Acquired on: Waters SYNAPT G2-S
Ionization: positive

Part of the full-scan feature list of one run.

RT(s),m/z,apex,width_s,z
634,691.492,3.0e2,40,-
634,260.897,2.8e2,20,-
634,684.200,2.6e2,40,-
638,149.023,8.6e2,15,-
638,495.304,6.9e2,33,-
638,430.388,6.8e2,40,-
638,151.123,5.8e2,73,-
638,397.325,5.1e2,15,-
638,229.068,4.8e2,188,-
638,366.136,3.7e2,72,-
638,718.830,3.5e2,23,-
638,120.081,3.1e2,88,-
638,251.125,3.1e2,96,-
638,152.082,2.7e2,25,-
638,299.146,1.7e2,28,-
642,336.125,3.0e2,20,-
642,231.097,2.8e2,25,-
646,553.376,2.0e3,25,-
646,110.071,8.7e2,233,-
646,255.121,6.3e2,81,-
646,313.162,5.1e2,141,-
646,354.121,2.9e2,59,-
646,465.170,2.2e2,35,-
646,207.096,1.8e2,16,-
651,111.092,9.6e2,233,-
651,165.102,5.3e2,104,-
651,734.800,4.5e2,59,-
651,155.155,4.2e2,96,-
651,291.156,3.5e2,44,-
651,259.094,3.4e2,143,-
651,152.107,2.3e2,48,-
651,299.110,2.2e2,23,-
654,452.831,3.6e2,35,-
654,153.113,3.5e2,101,-
654,250.867,2.2e2,28,-
659,317.120,2.2e3,245,-
659,537.353,1.1e3,25,-
659,702.860,5.1e2,31,-
659,733.536,3.7e2,40,-
659,274.098,3.2e2,92,-
